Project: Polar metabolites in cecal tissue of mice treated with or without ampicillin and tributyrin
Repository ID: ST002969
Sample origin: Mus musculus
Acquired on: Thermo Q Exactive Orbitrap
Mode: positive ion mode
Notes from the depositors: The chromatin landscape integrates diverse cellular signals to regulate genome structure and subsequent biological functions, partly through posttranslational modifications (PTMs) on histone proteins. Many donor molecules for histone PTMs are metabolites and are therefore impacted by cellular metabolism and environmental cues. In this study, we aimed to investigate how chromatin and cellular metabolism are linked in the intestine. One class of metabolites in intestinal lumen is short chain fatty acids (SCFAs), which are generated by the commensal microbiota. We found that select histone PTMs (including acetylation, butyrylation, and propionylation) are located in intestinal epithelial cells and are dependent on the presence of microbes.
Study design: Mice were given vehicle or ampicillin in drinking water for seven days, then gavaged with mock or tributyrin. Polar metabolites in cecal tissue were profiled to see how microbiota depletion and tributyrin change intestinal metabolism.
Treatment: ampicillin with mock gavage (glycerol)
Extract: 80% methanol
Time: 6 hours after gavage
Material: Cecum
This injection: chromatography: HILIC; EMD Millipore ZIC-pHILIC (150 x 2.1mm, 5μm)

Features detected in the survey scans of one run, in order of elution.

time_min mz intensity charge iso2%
9.81 192.065 7.2e4 - -
9.82 618.306 1.9e5 1 7
9.82 490.278 8.7e4 1 51
9.84 328.139 7.9e5 - -
9.84 303.155 7.6e5 - -
9.84 133.099 7.0e5 - -
9.84 138.116 6.4e5 - -
9.84 258.108 6.0e5 1 10
9.84 381.186 2.9e5 - -
9.84 172.116 2.8e5 - -
9.84 56.050 2.3e5 - -
9.84 178.053 1.8e5 - -
9.84 80.049 1.5e5 - -
9.84 115.075 1.1e5 - -
9.84 138.122 1.1e5 - -
9.84 245.642 1.1e5 - -
9.84 141.123 8.2e4 - -
9.84 74.086 8.1e4 - -
9.84 402.161 7.5e4 - -
9.85 706.333 9.9e4 - -
9.85 710.229 7.3e4 1 -
9.85 549.124 7.1e4 - -
9.87 144.102 4.9e5 - -
9.87 189.087 2.5e5 - -
9.87 91.107 1.6e5 - -
9.87 125.071 1.5e5 - -
9.87 174.076 1.3e5 - -
9.87 255.145 1.1e5 - -
9.87 310.128 1.1e5 - -
9.87 195.122 9.6e4 - -
9.87 347.192 9.2e4 - -
9.87 111.091 6.9e4 - -
9.88 516.229 1.6e5 1 -
9.88 439.243 1.1e5 - -
9.88 770.306 9.1e4 - -
9.91 353.192 8.0e5 1 -
9.91 114.055 4.3e5 - -
9.91 297.144 2.7e5 - -
9.91 438.239 2.0e5 - -
9.91 432.100 1.9e5 - -
9.91 140.125 1.0e5 - -
9.91 358.197 1.0e5 - -
9.91 360.209 8.8e4 - -
9.91 311.121 8.7e4 - -
9.91 132.152 8.6e4 - -
9.91 535.109 2.8e5 1 -
9.91 514.250 1.1e5 1 -
9.94 101.060 1.2e5 - -
9.94 138.091 1.1e5 - -
9.94 127.086 9.2e4 - -
9.94 487.234 7.8e4 1 -
9.97 170.081 2.8e5 - -
9.97 329.142 1.2e5 - -
9.97 245.186 1.0e5 - -
9.97 176.092 9.6e4 - -
9.97 248.094 9.6e4 - -
9.97 178.107 9.3e4 - -
9.97 200.092 7.9e4 - -
9.97 243.134 7.9e4 - -
9.97 147.092 7.6e4 - -
9.97 269.107 7.6e4 - -
9.98 518.224 1.2e5 1 9
10.00 174.112 8.6e5 1 -
10.00 186.076 6.9e5 1 -
10.00 158.154 4.7e5 1 -
10.00 126.055 2.4e5 - -
10.00 194.102 2.1e5 - -
10.00 159.076 2.0e5 - -
10.00 99.055 1.5e5 - -
10.00 205.118 1.4e5 - -
10.00 205.082 1.1e5 - -
10.00 96.044 9.8e4 - -
10.00 364.161 8.3e4 - -
10.00 351.176 7.8e4 - -
10.03 130.061 3.0e5 - -
10.03 246.108 2.7e5 - -
10.03 290.134 2.3e5 - -
10.03 142.069 1.3e5 - -
10.03 180.032 1.1e5 - -
10.03 84.055 9.0e4 - -
10.03 155.107 8.1e4 - -
10.03 279.134 8.1e4 - -
10.06 84.044 6.9e5 - -
10.06 101.107 6.5e5 - -
10.06 129.138 6.0e5 - -
10.06 113.107 6.0e5 - -
10.06 116.107 3.1e5 - -
10.06 148.060 2.4e5 - -
10.06 285.156 1.5e5 - -
10.06 275.124 1.2e5 - -
10.06 188.092 1.1e5 - -
10.06 163.073 9.1e4 - -
10.06 230.150 8.3e4 - -
10.06 185.092 7.8e4 - -
10.06 102.066 7.5e4 - -
10.06 127.050 7.1e4 - -
10.07 462.289 1.6e5 1 -
10.10 144.065 5.3e5 1 -
10.10 145.049 3.9e5 - -
10.10 276.196 3.5e5 - -
